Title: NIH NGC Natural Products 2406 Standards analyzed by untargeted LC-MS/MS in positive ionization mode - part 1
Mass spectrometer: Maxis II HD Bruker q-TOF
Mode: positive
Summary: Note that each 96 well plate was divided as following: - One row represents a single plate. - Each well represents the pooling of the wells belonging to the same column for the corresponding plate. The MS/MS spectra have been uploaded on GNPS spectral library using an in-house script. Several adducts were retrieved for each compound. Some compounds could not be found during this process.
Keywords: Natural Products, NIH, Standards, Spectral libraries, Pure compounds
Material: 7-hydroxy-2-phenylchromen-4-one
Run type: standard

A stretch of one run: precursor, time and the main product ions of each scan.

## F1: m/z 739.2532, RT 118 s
m/z,Abundance
149.0627,30
163.0401,22
163.0734,18
175.0401,22
176.0713,38
188.0682,35
189.0775,20
190.0871,114
233.0611,28
235.0749,17
249.0542,18
263.0730,42
291.0660,52
293.0835,68
303.0688,55
320.0964,72
321.0816,92
324.1252,23
352.1191,999
353.1215,164
370.1295,270
371.1319,67

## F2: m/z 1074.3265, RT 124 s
m/z,Abundance
149.0609,14
163.0401,39
177.0553,20
188.0707,14
189.0787,12
190.0868,83
191.0912,12
263.0745,15
291.0642,23
292.0713,13
293.0793,19
303.0682,26
320.0902,26
321.0827,26
339.0887,65
340.1012,10
352.1189,179
353.1223,40
369.1464,64
370.1309,999
371.1343,145
372.1421,20

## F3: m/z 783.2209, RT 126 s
m/z,Abundance
79.0202,471
85.0283,80
87.0436,83
111.0436,93
129.0562,266
277.0505,98
281.0885,47
293.0576,51
294.0528,388
295.0618,382
296.0632,58
305.0464,145
309.0746,467
319.0629,113
321.0422,136
353.0687,98
363.0456,95
364.0547,46
381.0634,999
382.0638,95
399.0720,508
400.0809,88

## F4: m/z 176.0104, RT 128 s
m/z,Abundance
76.9981,69
78.9988,30
86.0046,373
86.9936,146
87.9856,69
95.0092,999
96.0031,154
104.0142,408
107.0013,79
107.9913,66
116.0049,300
117.9993,98
125.0127,233
139.0241,61
146.0096,110

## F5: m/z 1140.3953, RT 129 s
m/z,Abundance
152.0574,26
163.0396,28
177.0520,20
188.0719,25
189.0810,18
190.0862,80
191.0895,12
291.0683,16
293.0808,17
303.0671,25
321.0765,22
339.0886,53
340.0891,12
352.1199,147
353.1228,30
370.1307,999
371.1335,182
372.1377,21

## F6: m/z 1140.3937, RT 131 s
m/z,Abundance
149.0631,32
163.0402,47
190.0845,80
204.0664,28
209.1462,16
263.0683,22
291.0629,18
293.0775,30
303.0629,36
321.0773,59
322.1051,18
334.1046,16
339.0866,51
340.0895,24
352.1161,391
353.1214,103
368.0736,20
369.1188,15
370.0619,18
370.1273,999
371.1307,212
535.1175,21

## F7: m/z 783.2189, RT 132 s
m/z,Abundance
79.0214,211
85.0290,50
111.0450,78
161.0822,41
253.0850,78
277.0542,76
281.0814,63
293.0454,45
294.0535,702
295.0609,333
296.0638,48
305.0457,42
307.1423,44
309.0790,830
310.0804,109
319.0589,67
321.0410,365
322.0421,44
353.0658,240
363.0517,49
381.0628,999
382.0669,147

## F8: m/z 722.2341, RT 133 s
m/z,Abundance
85.0281,209
87.0442,303
253.0870,123
267.0633,75
277.0554,76
293.0855,71
294.0552,887
295.0571,412
296.0603,58
305.0486,126
309.0790,732
321.0457,224
339.0555,70
349.0388,73
353.0687,319
354.1291,58
363.0526,144
370.1253,79
381.0205,86
381.0627,999
382.0664,204
399.0747,111

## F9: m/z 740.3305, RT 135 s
m/z,Abundance
149.0614,16
163.0749,17
188.0706,16
189.0800,27
190.0862,70
233.0611,14
263.0699,32
291.0674,66
293.0801,38
294.0858,16
294.1135,15
303.0659,55
320.0937,46
321.0791,73
322.0774,14
324.1249,14
334.1137,21
339.0870,24
352.1196,999
353.1213,211
370.1299,329
371.1332,53

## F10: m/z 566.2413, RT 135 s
m/z,Abundance
163.0417,21
163.0748,31
176.0700,58
188.0689,40
189.0811,22
190.0871,204
191.0869,28
233.0603,31
235.0721,43
263.0664,23
267.0707,25
275.0701,25
291.0696,104
293.0829,66
303.0648,53
320.0945,88
321.0793,141
324.1255,31
352.1194,999
353.1216,170
370.1292,314
371.1349,26

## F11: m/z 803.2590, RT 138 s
m/z,Abundance
149.0591,14
176.0719,15
188.0708,205
189.0763,59
190.0863,176
191.0876,18
263.0629,15
291.0642,36
293.0833,26
303.0643,92
304.0716,17
305.0717,13
320.0947,23
321.0784,46
322.0780,15
334.1071,84
337.1037,16
352.1192,999
353.1217,244
366.1346,52
384.1458,896
385.1465,156

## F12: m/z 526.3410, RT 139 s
m/z,Abundance
83.0871,30
95.0849,41
123.0434,61
147.0413,33
182.1888,43
186.1898,26
222.2237,77
240.2303,39
263.1503,27
265.0983,24
318.2375,118
319.2584,42
325.1230,27
344.2611,32
346.2740,251
347.2870,37
364.2910,131
365.2943,41
397.7865,28
470.2996,24
508.3309,199
526.3391,999
